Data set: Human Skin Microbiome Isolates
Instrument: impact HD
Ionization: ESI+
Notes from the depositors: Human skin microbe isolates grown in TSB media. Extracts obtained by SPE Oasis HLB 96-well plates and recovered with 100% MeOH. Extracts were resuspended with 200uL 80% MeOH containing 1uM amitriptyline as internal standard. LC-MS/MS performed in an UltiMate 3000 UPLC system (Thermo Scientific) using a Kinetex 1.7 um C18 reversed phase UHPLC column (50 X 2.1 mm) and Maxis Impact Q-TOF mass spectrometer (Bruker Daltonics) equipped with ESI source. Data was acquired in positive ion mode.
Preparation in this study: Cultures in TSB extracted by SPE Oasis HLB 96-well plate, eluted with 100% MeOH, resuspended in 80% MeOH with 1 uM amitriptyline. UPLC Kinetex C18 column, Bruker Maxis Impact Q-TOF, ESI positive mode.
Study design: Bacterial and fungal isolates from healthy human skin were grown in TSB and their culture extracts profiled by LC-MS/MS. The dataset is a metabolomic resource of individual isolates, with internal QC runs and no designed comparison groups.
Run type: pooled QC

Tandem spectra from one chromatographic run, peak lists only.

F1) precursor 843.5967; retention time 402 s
# over 60%
841.583, 843.597
# 5 to 25%
335.208, 531.363, 545.336, 645.469, 669.469, 671.485, 713.452, 715.473, 840.579
# up to 5%
321.226, 333.192, 532.366, 543.332, 547.356, 672.496, 673.489, 689.459, 714.462, 729.486, 839.579

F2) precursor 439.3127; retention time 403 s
# over 60%
173.001
# 25 to 60%
437.191, 439.314
# 5 to 25%
109.072, 174.004, 191.015
# up to 5%
147.091

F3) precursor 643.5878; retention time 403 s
# over 60%
170.992, 391.297
# 25 to 60%
136.983, 152.981, 154.998, 392.300, 643.582
# 5 to 25%
97.037, 120.987, 122.985, 138.980, 156.976, 171.995, 335.209, 365.124, 373.290, 393.296, 407.296, 640.447, 641.370, 641.435, 641.480

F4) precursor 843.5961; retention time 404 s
# over 60%
841.583, 843.596
# 5 to 25%
335.209, 529.348, 531.358, 545.341, 715.478, 839.569, 840.572
# up to 5%
184.054, 195.078, 515.331, 546.349, 547.347, 671.447, 671.479, 673.456, 713.463, 714.477, 716.475, 729.488, 730.494

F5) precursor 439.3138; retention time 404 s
# over 60%
173.000
# 25 to 60%
437.187
# 5 to 25%
174.004, 437.326, 439.314
# up to 5%
221.137, 437.138

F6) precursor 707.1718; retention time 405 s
# over 60%
707.171
# 5 to 25%
224.047, 355.059, 357.063, 373.091, 704.501, 705.480
# up to 5%
184.054, 223.047, 285.002, 299.050, 301.046, 356.062, 359.027, 361.020, 371.099, 372.093, 429.091, 430.079, 431.083, 447.234, 705.363

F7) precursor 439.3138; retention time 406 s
# over 60%
172.999
# 5 to 25%
174.003, 191.012, 437.192, 437.241, 439.313
# up to 5%
135.094

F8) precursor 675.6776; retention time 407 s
# over 60%
338.333
# 25 to 60%
321.305
# 5 to 25%
97.072, 135.092, 303.294, 322.307, 339.336
# up to 5%
95.056, 111.089, 114.064, 121.075, 123.091, 128.082, 142.098, 149.109, 170.133, 177.144, 184.149, 198.166, 240.218, 254.233, 304.298

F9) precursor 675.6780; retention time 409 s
# over 60%
338.332
# 5 to 25%
97.072, 109.074, 111.089, 135.092, 142.098, 149.109, 303.293, 321.304, 339.336, 673.499
# up to 5%
95.056, 111.053, 114.066, 121.074, 123.092, 128.081, 156.117, 163.126, 177.143, 254.233, 322.308

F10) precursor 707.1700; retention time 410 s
# over 60%
707.171
# 5 to 25%
223.047, 299.048, 355.062, 356.062, 357.060, 705.499
# up to 5%
109.073, 224.047, 225.044, 284.999, 286.995, 300.051, 301.048, 358.061, 359.023, 361.019, 371.093, 373.085, 431.079, 704.479, 704.545

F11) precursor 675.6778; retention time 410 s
# over 60%
338.333
# 25 to 60%
321.305
# 5 to 25%
97.072, 111.089, 135.093, 303.294, 322.308, 339.337
# up to 5%
95.056, 114.063, 121.075, 128.082, 139.087, 142.098, 149.109, 163.126, 170.133, 177.144, 212.183, 254.234, 304.298, 673.504

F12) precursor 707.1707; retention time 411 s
# over 60%
707.170
# 5 to 25%
355.061, 356.063, 357.058
# up to 5%
223.047, 224.048, 225.040, 284.998, 299.052, 300.051, 301.049, 343.006, 358.060, 359.022, 360.021, 361.018, 372.088, 373.087, 429.091, 431.078, 704.524, 705.485

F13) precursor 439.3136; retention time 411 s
# over 60%
173.000
# 5 to 25%
174.004, 191.017, 437.194, 439.313
# up to 5%
105.042, 237.099

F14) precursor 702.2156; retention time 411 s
# over 60%
355.061
# 25 to 60%
223.046, 284.998, 299.049, 356.063, 359.020, 371.092
# 5 to 25%
167.034, 224.047, 225.027, 281.038, 285.996, 297.072, 300.049, 301.049, 341.009, 357.060, 360.019, 372.095, 429.082, 430.083, 431.079

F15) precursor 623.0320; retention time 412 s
# over 60%
540.004, 623.031
# 25 to 60%
477.985, 558.015
# 5 to 25%
289.931, 331.944, 351.952, 393.964, 413.971, 415.966, 455.983, 475.990, 541.007
# up to 5%
125.966, 269.924, 287.934, 290.915, 291.927, 329.948, 353.945, 457.980, 478.987

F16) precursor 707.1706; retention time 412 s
# over 60%
707.170
# 5 to 25%
355.061, 356.061, 357.060
# up to 5%
167.033, 223.047, 224.047, 225.039, 284.998, 286.994, 299.050, 300.051, 301.048, 358.062, 359.020, 360.021, 361.019, 371.093, 373.091, 429.087, 431.080, 705.478

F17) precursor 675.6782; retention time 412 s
# over 60%
673.505
# 25 to 60%
338.333
# 5 to 25%
109.074, 121.073, 123.091, 131.027, 135.091, 179.085, 195.083, 303.300, 319.211, 321.227, 321.304, 339.334, 377.249, 399.232, 421.212, 489.352, 505.351, 672.448, 672.495, 672.590

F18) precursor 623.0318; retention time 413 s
# over 60%
540.003, 623.031
# 25 to 60%
477.986, 558.016
# 5 to 25%
331.943, 351.951, 393.964, 413.970, 415.966, 455.982, 475.990, 541.006
# up to 5%
269.924, 289.931, 395.959, 457.979, 478.983

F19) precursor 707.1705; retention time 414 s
# over 60%
707.171
# 5 to 25%
223.046, 355.062, 356.062, 357.059
# up to 5%
224.048, 225.027, 284.997, 286.000, 286.996, 299.052, 300.049, 301.048, 358.058, 359.020, 360.021, 361.018, 371.093, 372.091, 373.091, 430.082, 431.081

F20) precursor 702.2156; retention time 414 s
# over 60%
355.061
# 25 to 60%
223.047, 284.997, 299.050, 356.061, 359.020, 371.093
# 5 to 25%
149.021, 167.034, 224.048, 225.027, 266.987, 281.038, 297.070, 300.051, 341.009, 357.060, 360.021, 361.019, 372.095, 429.082, 430.084

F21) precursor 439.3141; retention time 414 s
# over 60%
173.000
# 5 to 25%
174.002, 191.013, 437.190, 439.310
# up to 5%
123.016, 177.070, 437.336

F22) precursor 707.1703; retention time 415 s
# over 60%
707.170
# 5 to 25%
299.051, 355.061, 356.061, 357.059, 361.018
# up to 5%
73.013, 149.022, 223.047, 225.042, 284.996, 285.997, 286.995, 300.050, 301.050, 358.060, 359.020, 360.020, 371.092, 372.093, 373.093, 431.080

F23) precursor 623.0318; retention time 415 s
# over 60%
540.004, 623.031
# 25 to 60%
477.985
# 5 to 25%
331.944, 351.952, 393.963, 413.969, 415.967, 455.982, 475.990, 541.007, 558.015
# up to 5%
289.930, 457.979

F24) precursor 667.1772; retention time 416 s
# over 60%
359.019
# 25 to 60%
167.035, 225.027, 355.061, 360.020
# 5 to 25%
73.014, 147.042, 149.021, 239.079, 266.985, 284.999, 299.051, 341.008, 342.009, 352.382, 356.060, 361.020, 418.989, 429.081, 430.082, 664.739, 665.470

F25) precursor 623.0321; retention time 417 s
# over 60%
540.004, 623.032
# 25 to 60%
477.985, 558.015
# 5 to 25%
289.931, 331.944, 351.952, 393.963, 413.971, 415.967, 455.982, 475.990, 541.007
# up to 5%
269.923, 287.936, 395.961, 457.979, 478.979

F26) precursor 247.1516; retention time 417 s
# over 60%
124.061
# 5 to 25%
107.033, 125.063, 148.064, 165.090
# up to 5%
83.027, 186.094

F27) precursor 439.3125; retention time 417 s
# over 60%
173.001
# 5 to 25%
174.004, 191.011, 437.193, 439.311
# up to 5%
109.075, 149.112, 437.326

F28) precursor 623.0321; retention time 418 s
# over 60%
540.004, 623.032
# 25 to 60%
477.986, 558.015
# 5 to 25%
289.931, 331.944, 351.953, 393.964, 413.970, 415.966, 455.983, 457.978, 475.990, 541.007
# up to 5%
125.967, 269.923, 291.926, 329.949, 353.949, 373.958, 478.986

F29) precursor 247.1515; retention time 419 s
# over 60%
124.061
# 5 to 25%
83.029, 107.034, 125.061, 148.065, 165.092
# up to 5%
66.000, 149.069

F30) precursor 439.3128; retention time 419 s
# over 60%
173.000
# 5 to 25%
174.002, 191.013, 437.189, 439.317
# up to 5%
69.038, 245.131

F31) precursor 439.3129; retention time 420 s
# over 60%
173.000
# 5 to 25%
174.004, 191.012, 437.187, 439.311

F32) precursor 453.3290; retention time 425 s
# over 60%
187.017
# 5 to 25%
94.044, 109.075, 121.073, 152.980, 170.994, 188.020, 205.028, 453.325
# up to 5%
135.091, 166.100, 221.099, 267.113, 309.123, 315.147

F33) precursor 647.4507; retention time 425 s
# over 60%
647.449
# 5 to 25%
391.206, 475.339, 489.354, 645.474
# up to 5%
95.056, 121.077, 173.100, 313.265, 453.356, 467.372, 476.341, 490.359, 491.370, 519.359, 644.479, 644.589, 644.852

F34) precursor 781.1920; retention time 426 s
# over 60%
781.187
# 25 to 60%
355.061
# 5 to 25%
223.049, 225.028, 299.050, 300.050, 343.005, 356.063, 357.058, 358.055, 359.021, 360.024, 361.015, 371.093, 372.093, 373.102, 430.080, 431.079, 777.578, 778.529, 778.577, 779.564

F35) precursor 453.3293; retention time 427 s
# over 60%
187.017
# 5 to 25%
81.038, 121.074, 170.994, 188.022, 451.307, 453.328
# up to 5%
95.053, 107.060, 123.013, 135.091, 174.992, 181.064, 205.030, 450.366, 451.254

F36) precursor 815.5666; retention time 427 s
# over 60%
815.566
# 5 to 25%
184.054, 355.061, 812.574, 813.572
# up to 5%
109.072, 117.062, 293.198, 299.048, 319.216, 505.345, 517.345, 659.463, 661.470, 673.469, 687.462, 768.544, 771.572, 772.592, 811.571, 812.641, 813.407

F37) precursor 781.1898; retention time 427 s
# over 60%
781.191
# 5 to 25%
223.047, 225.030, 285.001, 299.049, 300.049, 301.049, 355.059, 356.061, 357.061, 359.021, 778.542, 779.552
# up to 5%
95.055, 361.018, 371.096, 372.096, 374.092, 417.024, 429.084, 431.083, 777.567

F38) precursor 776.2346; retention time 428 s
# over 60%
355.061
# 25 to 60%
223.047, 299.050, 356.061, 359.018, 371.094
# 5 to 25%
149.022, 167.034, 225.026, 284.996, 297.072, 300.048, 341.008, 357.059, 360.019, 361.016, 373.090, 429.082, 430.083, 445.113, 773.524, 773.554

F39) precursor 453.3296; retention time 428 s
# over 60%
187.017
# 5 to 25%
121.075, 188.020, 205.030, 451.252, 453.330
# up to 5%
81.038, 95.056, 109.073, 135.093, 451.318

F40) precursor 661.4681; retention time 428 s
# over 60%
661.466
# 5 to 25%
109.074, 195.082, 405.217, 467.366, 489.352, 490.359, 491.436, 495.258, 551.329, 659.449
# up to 5%
95.056, 155.086, 173.098, 311.285, 352.382, 383.228, 406.225, 468.371, 491.367, 492.443, 659.364

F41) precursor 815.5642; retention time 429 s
# over 60%
815.566
# 5 to 25%
355.058, 811.567, 812.562, 813.588
# up to 5%
117.062, 157.079, 244.158, 265.126, 277.202, 299.055, 356.067, 425.223, 506.346, 517.349, 519.359, 647.484, 655.484, 661.463, 673.478, 674.464, 717.489

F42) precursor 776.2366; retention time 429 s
# over 60%
355.061
# 25 to 60%
223.047, 299.051, 356.065, 359.019, 371.094
# 5 to 25%
73.013, 167.035, 225.028, 284.997, 297.068, 300.050, 301.050, 341.006, 357.058, 360.020, 372.091, 373.081, 429.083, 430.083, 445.114, 773.607

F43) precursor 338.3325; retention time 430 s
# over 60%
256.251
# 25 to 60%
81.037, 109.074, 121.075, 135.092, 296.320
# 5 to 25%
88.045, 93.043, 95.055, 102.063, 116.083, 123.091, 139.085, 163.128, 212.184, 257.258, 338.328

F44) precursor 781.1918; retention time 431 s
# over 60%
781.191
# 5 to 25%
225.028, 284.996, 299.050, 300.051, 301.047, 355.061, 356.061, 357.059, 358.057, 359.020, 360.018, 361.019, 371.091, 431.081, 779.548
# up to 5%
167.035, 223.048, 286.992, 297.071, 372.096, 373.085

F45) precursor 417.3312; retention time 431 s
# over 60%
153.032
# 5 to 25%
83.054, 119.059, 135.020, 137.035, 149.002, 151.014, 151.050, 154.034, 161.039, 161.075, 163.053, 165.035, 167.050, 175.055, 179.049, 189.072, 193.066, 221.105, 415.274, 417.327
# up to 5%
207.088

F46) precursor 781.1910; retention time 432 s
# over 60%
781.191
# 5 to 25%
223.047, 299.052, 355.061, 356.063, 357.060, 359.019, 360.020, 361.020, 371.092, 373.087, 431.081
# up to 5%
167.034, 284.998, 285.997, 286.997, 300.050, 301.049, 358.061, 372.098, 429.080, 447.111

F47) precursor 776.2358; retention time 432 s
# over 60%
355.061
# 25 to 60%
223.047, 299.051, 356.062, 359.020, 371.093
# 5 to 25%
167.035, 224.048, 225.027, 281.037, 284.997, 297.072, 300.051, 341.008, 357.060, 360.021, 361.017, 372.094, 373.082, 429.083, 430.082, 445.117

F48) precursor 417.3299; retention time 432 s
# over 60%
153.032
# 25 to 60%
137.034
# 5 to 25%
151.052, 154.038, 161.036, 165.034, 175.056, 179.049, 193.066, 203.088, 207.083
# up to 5%
85.069, 123.016, 137.105, 151.018, 161.073, 165.070, 167.048, 180.053, 415.247, 415.297, 417.330

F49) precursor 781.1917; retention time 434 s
# over 60%
781.191
# 5 to 25%
223.048, 284.998, 299.051, 300.051, 301.049, 355.061, 356.063, 357.060, 359.020, 361.017, 372.094, 373.090, 431.080
# up to 5%
167.034, 224.049, 225.030, 285.997, 286.993, 358.061, 360.022, 371.093

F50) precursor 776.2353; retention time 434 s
# over 60%
355.061
# 25 to 60%
223.047, 299.051, 356.062, 359.020, 371.093
# 5 to 25%
167.034, 225.027, 281.039, 284.999, 297.071, 300.049, 301.048, 341.008, 357.059, 360.021, 361.019, 372.092, 373.087, 429.083, 430.083, 445.115

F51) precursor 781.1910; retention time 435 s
# over 60%
781.190
# 5 to 25%
223.048, 284.998, 299.051, 300.051, 301.049, 355.061, 356.061, 357.059, 359.020, 360.021, 361.018, 373.091, 431.081
# up to 5%
167.034, 225.028, 225.043, 286.996, 358.060, 371.092, 372.095, 430.085

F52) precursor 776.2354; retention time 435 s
# over 60%
355.061
# 25 to 60%
223.047, 299.050, 356.062, 359.020, 371.092
# 5 to 25%
167.034, 225.028, 281.039, 284.997, 285.999, 297.070, 300.051, 341.008, 357.060, 360.021, 361.018, 372.094, 373.086, 429.084, 430.084, 445.112

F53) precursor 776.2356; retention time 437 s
# over 60%
355.062
# 25 to 60%
223.047, 299.050, 356.063, 359.020, 371.093
# 5 to 25%
167.035, 224.048, 225.027, 281.038, 284.997, 297.070, 300.051, 341.009, 357.060, 360.021, 361.018, 372.094, 373.086, 429.083, 430.084, 431.081

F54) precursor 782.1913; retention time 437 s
# over 60%
782.191
# 5 to 25%
300.052, 355.062, 356.062, 357.060, 358.061, 361.019
# up to 5%
223.047, 224.048, 225.042, 284.999, 286.996, 299.051, 301.049, 359.019, 359.058, 360.020, 372.095, 373.092, 374.093, 430.085, 432.082

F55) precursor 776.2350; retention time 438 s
# over 60%
355.061
# 25 to 60%
223.047, 284.998, 299.051, 356.062, 359.020, 371.092
# 5 to 25%
167.034, 224.048, 225.027, 281.038, 297.071, 300.052, 301.047, 341.008, 357.060, 360.021, 361.017, 372.094, 373.077, 429.083, 430.085

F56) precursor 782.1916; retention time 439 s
# over 60%
782.193
# 5 to 25%
223.048, 299.051, 300.052, 301.051, 355.060, 356.062, 357.058, 358.061, 359.021, 361.017, 779.585
# up to 5%
281.038, 284.999, 285.998, 360.019, 362.022, 373.087, 431.088, 432.082, 507.362, 780.531

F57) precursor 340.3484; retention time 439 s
# over 60%
340.348
# 5 to 25%
83.054, 97.072, 102.061, 256.251, 338.279
# up to 5%
88.045, 93.041, 111.052, 114.064, 121.074, 128.083, 135.093, 149.109, 200.180, 257.249, 338.329

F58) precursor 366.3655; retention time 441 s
# over 60%
284.278, 324.314

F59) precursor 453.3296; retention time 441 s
# over 60%
187.017
# 5 to 25%
188.020, 205.029, 453.325

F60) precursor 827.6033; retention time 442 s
# over 60%
827.604
# 25 to 60%
825.590
# 5 to 25%
319.213, 529.349, 531.364, 655.496
# up to 5%
109.075, 229.127, 320.222, 491.376, 491.435, 530.353, 532.362, 533.378, 615.518, 653.471, 653.501, 654.493, 656.498, 657.508, 824.587, 825.505
